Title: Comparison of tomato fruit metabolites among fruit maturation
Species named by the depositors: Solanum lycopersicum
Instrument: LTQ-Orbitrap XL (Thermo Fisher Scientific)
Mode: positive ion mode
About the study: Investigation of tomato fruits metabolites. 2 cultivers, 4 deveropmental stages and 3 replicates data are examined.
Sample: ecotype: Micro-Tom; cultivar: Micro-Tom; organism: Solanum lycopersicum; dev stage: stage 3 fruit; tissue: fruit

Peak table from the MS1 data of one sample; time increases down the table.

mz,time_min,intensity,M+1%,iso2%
434.238,17.10,2.0e5,17,-
204.087,17.10,1.8e5,-,-
542.288,17.10,1.0e5,39,-
238.071,17.10,8.1e4,-,-
1066.543,17.10,6.9e4,47,-
109.028,17.10,6.3e4,-,-
251.034,17.10,4.6e4,-,-
272.186,17.13,1.1e5,20,-
491.239,17.13,7.8e4,23,-
470.259,17.13,6.3e4,-,-
592.384,17.13,5.8e4,-,-
235.185,17.13,5.5e4,-,-
316.118,17.13,4.7e4,-,-
275.187,17.15,6.5e4,-,-
435.128,17.18,1.4e5,24,-
641.171,17.21,2.1e5,33,-
597.181,17.21,1.7e5,32,-
317.065,17.21,9.4e4,-,-
235.177,17.21,4.5e4,-,-
503.249,17.24,1.2e5,24,-
858.267,17.27,9.4e4,45,-
443.218,17.27,5.3e4,-,-
265.023,17.27,4.6e4,-,-
199.207,17.27,4.6e4,-,-
194.081,17.29,3.9e5,-,-
462.176,17.29,2.2e5,25,-
180.087,17.32,1.3e5,-,-
600.265,17.32,1.2e5,31,-
413.217,17.32,6.4e4,-,-
238.191,17.34,9.9e4,-,-
401.181,17.36,2.6e5,19,-
135.117,17.36,1.3e5,-,-
419.191,17.36,1.1e5,20,-
400.236,17.36,9.6e4,-,-
286.285,17.36,6.1e4,-,-
249.060,17.39,1.6e5,10,-
383.170,17.39,1.5e5,15,-
700.208,17.39,1.4e5,34,-
231.050,17.39,5.7e4,-,-
521.129,17.39,5.7e4,-,-
153.127,17.42,6.1e4,-,-
302.232,17.42,5.3e4,-,-
828.256,17.42,4.7e4,-,-
568.239,17.47,1.5e5,26,-
752.422,17.50,5.9e4,-,-
613.301,17.50,5.4e4,60,-
273.076,17.52,1.1e5,-,-
314.139,17.52,4.7e4,-,-
199.207,17.54,4.7e4,-,-
1086.345,17.57,7.7e4,57,-
611.177,17.59,2.2e5,24,-
611.137,17.59,1.4e5,31,-
611.113,17.59,6.7e4,-,-
415.089,17.59,6.5e4,39,-
612.179,17.59,6.1e4,-,-
199.209,17.59,4.9e4,-,-
1209.351,17.61,9.2e4,59,22
333.044,17.61,7.5e4,52,-
449.108,17.64,2.3e5,19,-
581.186,17.64,2.3e5,26,-
325.057,17.64,1.0e5,28,-
563.176,17.64,9.4e4,26,-
152.790,17.64,9.1e4,-,-
466.192,17.64,8.8e4,-,-
630.134,17.66,9.4e4,75,-
655.125,17.66,8.5e4,-,-
626.171,17.66,6.5e4,27,-
611.141,17.68,1.6e5,-,-
644.320,17.68,9.5e4,67,-
611.122,17.68,7.4e4,25,-
665.080,17.68,6.4e4,26,-
814.459,17.68,5.5e4,52,-
633.143,17.71,9.5e4,-,-
695.113,17.71,5.3e4,-,-
327.496,17.71,4.6e4,-,-
679.187,17.74,4.4e5,35,6
602.244,17.74,5.1e4,-,-
388.160,17.76,1.9e5,17,-
272.186,17.79,1.7e5,15,-
166.086,17.79,1.1e5,-,-
371.206,17.79,7.2e4,23,-
235.185,17.79,5.6e4,-,-
209.154,17.79,5.5e4,-,-
434.238,17.82,3.3e5,24,-
785.936,17.82,5.7e4,-,-
517.276,17.82,5.5e4,-,-
641.171,17.82,5.0e4,-,-
786.136,17.82,4.9e4,-,-
338.196,17.82,4.6e4,-,-
785.536,17.84,5.9e4,-,-
785.735,17.87,7.7e4,-,-
433.113,17.90,1.2e5,20,-
273.076,17.93,1.1e5,18,-
146.081,17.93,6.3e4,-,-
842.272,17.93,5.3e4,56,-
151.039,17.93,4.7e4,-,-
230.102,17.95,3.4e5,-,-
143.034,17.95,2.1e5,-,-
204.087,17.95,1.9e5,9,-
212.092,17.95,1.9e5,-,-
248.113,17.95,8.1e4,-,-
237.087,17.95,8.0e4,-,-
130.526,17.95,6.2e4,-,-
161.044,17.95,6.0e4,-,-
436.218,17.98,3.3e5,20,-
595.166,17.98,2.4e5,30,-
608.234,17.98,1.4e5,36,-
535.202,17.98,8.3e4,-,-
287.055,17.98,7.6e4,-,-
476.212,17.98,5.5e4,-,-
518.260,18.01,6.5e4,-,-
659.325,18.07,3.3e5,67,-
312.123,18.07,2.7e5,20,-
814.459,18.07,2.1e5,-,-
629.208,18.07,6.0e4,-,-
600.265,18.07,5.8e4,-,-
652.405,18.07,5.6e4,-,-
167.013,18.07,4.6e4,-,-
207.159,18.10,1.6e5,-,-
330.134,18.10,7.8e4,-,-
199.208,18.10,4.8e4,-,-
224.186,18.10,4.8e4,-,-
506.223,18.12,1.1e5,21,-
1119.726,18.12,1.1e5,-,-
404.191,18.15,1.0e5,-,-
626.244,18.15,8.7e4,23,-
609.218,18.15,6.0e4,28,-
235.177,18.15,5.3e4,-,-
1432.660,18.18,5.0e4,96,-
295.102,18.22,3.5e5,-,-
457.155,18.22,3.2e5,18,-
1268.591,18.22,1.8e5,64,23
465.103,18.22,1.7e5,26,-
249.060,18.22,6.4e4,-,-
303.050,18.22,6.4e4,-,-
219.102,18.25,3.6e5,14,-
237.112,18.25,2.4e5,12,-
650.390,18.25,1.6e5,42,-
652.318,18.25,1.3e5,65,-
523.217,18.25,1.3e5,24,-
540.244,18.25,1.0e5,26,-
830.454,18.25,9.0e4,44,-
304.248,18.25,6.3e4,-,-
419.191,18.25,5.7e4,-,-
570.254,18.28,8.6e4,-,-
444.270,18.34,8.8e4,-,-
265.023,18.34,4.7e4,-,-
506.202,18.37,2.2e5,26,-
517.275,18.40,1.2e5,30,-
320.186,18.40,1.2e5,17,-
631.312,18.40,6.4e4,53,-
448.218,18.40,4.5e4,-,-
623.315,18.43,3.4e5,62,-
500.249,18.43,5.5e4,-,-
772.448,18.46,2.0e5,44,-
236.092,18.46,9.7e4,-,-
358.205,18.46,6.1e4,-,-
1228.596,18.46,5.8e4,70,-
934.501,18.48,6.5e4,51,-
916.490,18.48,6.1e4,-,-
382.207,18.48,5.5e4,-,-
737.818,18.51,7.7e4,-,-
327.486,18.51,5.3e4,-,-
473.754,18.53,1.6e5,77,-
647.786,18.53,9.0e4,70,-
327.491,18.53,6.2e4,-,-
662.262,18.56,4.1e5,104,-
657.789,18.56,2.9e5,77,-
141.179,18.56,2.6e5,-,-
487.166,18.56,2.4e5,21,-
1273.616,18.56,2.3e5,27,-
436.856,18.56,2.2e5,51,-
677.783,18.56,2.1e5,48,-
442.180,18.56,1.9e5,55,-
488.759,18.56,1.8e5,59,-
141.291,18.56,1.7e5,-,-
670.788,18.56,1.7e5,51,-
1108.554,18.56,1.7e5,60,20
554.288,18.56,1.5e5,-,-
1279.121,18.56,1.3e5,118,-
472.342,18.56,1.1e5,27,-
407.733,18.56,1.0e5,32,-
868.730,18.56,8.5e4,121,-
865.044,18.56,8.3e4,125,-
669.794,18.56,7.4e4,97,-
327.498,18.56,7.0e4,-,-
199.217,18.56,6.9e4,-,-
685.769,18.56,6.7e4,96,-
645.544,18.56,6.6e4,-,-
161.080,18.56,6.3e4,-,-
1351.634,18.56,5.9e4,103,-
657.328,18.56,5.8e4,59,-
1042.533,18.56,5.8e4,154,-
141.235,18.56,4.5e4,-,-
619.208,18.58,2.4e5,25,-
646.798,18.58,2.3e5,58,-
634.395,18.58,2.1e5,45,-
847.407,18.58,2.0e5,125,-
853.082,18.58,1.9e5,117,-
259.081,18.58,1.4e5,-,-
241.071,18.58,1.3e5,-,-
431.530,18.58,1.0e5,48,-
855.393,18.58,8.1e4,31,-
1432.660,18.58,7.5e4,71,-
856.062,18.58,7.5e4,-,-
946.500,18.58,7.0e4,-,-
459.186,18.58,5.8e4,-,-
399.191,18.60,1.9e5,19,-
569.786,18.60,1.8e5,51,-
644.294,18.60,1.3e5,61,-
644.795,18.60,8.6e4,60,-
644.845,18.60,7.3e4,-,-
814.420,18.60,7.2e4,-,-
814.490,18.60,6.1e4,-,-
667.792,18.60,5.7e4,75,-
554.767,18.60,5.7e4,-,-
199.214,18.60,5.2e4,-,-
610.395,18.63,1.3e5,43,-
542.288,18.63,1.0e5,62,-
344.149,18.63,9.3e4,-,-
586.250,18.63,6.0e4,-,-
496.877,18.63,4.9e4,94,-
1003.403,18.65,1.4e5,54,-
435.128,18.65,1.1e5,-,-
1066.543,18.65,7.5e4,64,-
1019.398,18.65,4.7e4,-,-
679.187,18.71,2.2e5,35,-
713.347,18.71,1.2e5,62,-
472.175,18.71,9.6e4,25,-
371.206,18.71,8.4e4,-,-
698.302,18.74,1.8e5,38,-
436.218,18.78,1.7e5,23,-
1182.352,18.78,5.0e4,45,-
383.170,18.78,4.6e4,-,-
628.405,18.81,2.5e5,35,-
1246.607,18.81,1.1e5,67,-
440.191,18.81,1.1e5,-,-
542.781,18.81,1.1e5,61,-
772.448,18.81,9.6e4,47,-
623.807,18.81,7.4e4,68,-
645.789,18.81,4.6e4,-,-
650.262,18.81,4.5e4,89,-
236.092,18.84,1.1e5,15,-
806.373,18.87,5.4e4,99,-
607.320,18.90,5.3e4,54,-
695.248,18.90,4.8e4,-,-
740.458,18.90,4.8e4,-,-
126.055,18.92,1.4e5,-,-
934.501,18.92,1.2e5,64,-
652.318,18.92,9.3e4,57,-
128.071,18.92,7.2e4,-,-
144.066,18.92,6.2e4,-,-
214.144,18.92,5.4e4,-,-
830.453,18.92,4.6e4,-,-
243.086,18.92,4.6e4,-,-
517.134,18.95,3.5e5,30,-
254.102,18.95,2.0e5,-,-
499.123,18.95,1.8e5,29,-
128.042,18.95,5.9e4,-,-
136.062,18.95,5.5e4,-,-
534.161,18.98,6.1e4,-,-
629.315,18.98,4.6e4,-,-
180.087,19.01,1.2e5,-,-
198.097,19.04,1.1e5,-,-
517.276,19.06,1.6e5,32,-
320.186,19.06,1.4e5,19,-
500.249,19.06,7.1e4,-,-
841.351,19.09,1.7e5,48,-
130.526,19.09,5.8e4,-,-
199.218,19.09,5.1e4,-,-
578.317,19.09,4.6e4,-,-
679.187,19.12,2.5e5,33,-
696.213,19.12,2.0e5,37,-
432.698,19.12,5.0e4,-,-
273.076,19.15,2.6e5,14,-
342.227,19.15,5.1e4,-,-
594.400,19.17,2.9e5,40,7
468.270,19.17,1.7e5,49,-
432.347,19.17,1.2e5,20,-
659.325,19.17,1.0e5,50,-
102.056,19.17,6.1e4,-,-
598.249,19.20,1.2e5,29,-
494.332,19.20,7.5e4,27,-
610.395,19.20,6.6e4,38,-
756.453,19.20,6.3e4,36,-
542.289,19.20,4.7e4,61,-
360.108,19.23,5.8e4,-,-
199.221,19.23,4.8e4,-,-
494.260,19.26,5.2e4,-,-
149.646,19.28,1.4e5,-,-
235.185,19.31,5.6e4,-,-
643.312,19.33,1.1e5,77,-
660.250,19.33,1.1e5,33,-
812.443,19.33,9.9e4,50,-
842.354,19.33,4.5e4,-,-
428.249,19.36,6.3e4,-,-
325.092,19.39,2.7e5,14,-
551.212,19.39,1.9e5,25,-
209.117,19.39,1.9e5,13,-
163.039,19.39,1.2e5,-,-
487.123,19.41,7.0e4,30,-
533.202,19.41,4.6e4,-,-
617.148,19.44,5.5e4,29,-
595.143,19.44,5.5e4,-,-
407.092,19.44,4.5e4,-,-
538.228,19.46,3.9e5,28,-
503.191,19.46,3.1e5,29,-
248.113,19.46,8.2e4,-,-
218.081,19.46,8.0e4,-,-
1189.324,19.46,7.1e4,44,-
325.143,19.46,6.3e4,-,-
188.165,19.46,5.1e4,-,-
433.113,19.46,5.0e4,-,-
639.130,19.46,4.5e4,-,-
668.401,19.49,1.0e5,40,-
129.055,19.49,6.1e4,-,-
350.217,19.49,5.0e4,-,-
1124.549,19.49,4.8e4,55,-
571.291,19.51,8.4e4,51,-
199.227,19.51,4.5e4,-,-
690.260,19.54,4.7e4,-,-
302.232,19.56,7.9e4,-,-
594.400,19.59,2.3e5,35,-
534.291,19.59,1.9e5,59,-
1050.548,19.59,1.4e5,50,-
1432.659,19.59,9.3e4,87,37
976.511,19.61,4.0e5,47,15
476.212,19.65,6.6e4,-,-
492.244,19.65,6.0e4,-,-
610.395,19.67,4.3e5,39,5
542.288,19.67,3.2e5,57,-
459.186,19.67,2.9e5,24,-
1066.543,19.67,2.4e5,54,23
635.807,19.67,2.1e5,45,-
619.208,19.67,8.5e4,27,-
634.395,19.67,5.2e4,-,-
199.227,19.67,4.5e4,-,-
554.780,19.70,2.2e5,66,-
657.789,19.70,1.6e5,52,-
662.262,19.70,1.3e5,121,-
646.798,19.70,1.2e5,47,-
487.166,19.70,1.2e5,14,-
1271.109,19.70,9.8e4,58,-
677.783,19.70,8.5e4,83,-
442.180,19.70,7.5e4,-,-
569.786,19.70,7.4e4,55,-
436.856,19.70,7.2e4,70,-
259.081,19.70,6.5e4,-,-
448.342,19.70,6.5e4,-,-
488.759,19.70,6.5e4,78,-
670.788,19.70,5.9e4,54,-
141.179,19.70,5.5e4,-,-
184.667,19.72,7.5e4,-,-
1108.554,19.72,6.5e4,52,-
368.327,19.72,4.5e4,-,-
902.384,19.75,7.4e4,73,-
551.294,19.75,5.9e4,-,-
300.123,19.81,1.4e5,-,-
567.171,19.81,9.5e4,-,-
1182.351,19.81,7.8e4,50,-
163.039,19.81,5.4e4,-,-
465.139,19.84,3.2e5,26,-
450.306,19.84,1.5e5,20,-
974.496,19.84,1.3e5,56,-
303.086,19.84,1.2e5,21,-
724.339,19.87,2.5e5,68,-
665.282,19.87,1.6e5,28,-
1118.723,19.87,1.4e5,-,-
151.097,19.87,6.1e4,-,-
199.229,19.87,4.6e4,-,-
625.176,19.90,1.3e5,27,-
1007.260,19.90,5.9e4,-,-
816.438,19.90,5.6e4,-,-
507.150,19.93,1.5e5,26,-
712.281,19.93,1.4e5,32,-
650.390,19.93,1.4e5,-,-
1268.591,19.93,1.3e5,64,-
740.352,19.93,1.2e5,77,-
325.092,19.93,9.2e4,-,-
524.176,19.93,8.8e4,29,-
663.192,19.93,8.2e4,30,-
388.175,19.93,5.4e4,-,-
857.345,19.96,6.8e4,47,-
340.152,19.96,6.6e4,-,-
679.297,19.98,3.7e5,38,8
1050.549,19.98,6.5e4,44,-
734.352,19.98,5.2e4,85,-
525.286,19.98,4.9e4,46,-
433.113,20.01,1.9e5,29,-
658.318,20.01,1.6e5,69,-
700.271,20.01,6.0e4,42,-
271.060,20.01,4.9e4,-,-
581.186,20.04,1.9e5,27,-
404.191,20.04,1.3e5,27,-
520.239,20.04,1.0e5,25,-
225.112,20.04,7.2e4,-,-
432.347,20.04,6.2e4,-,-
225.076,20.04,5.5e4,-,-
653.325,20.06,2.6e5,77,-
695.292,20.06,2.1e5,37,-
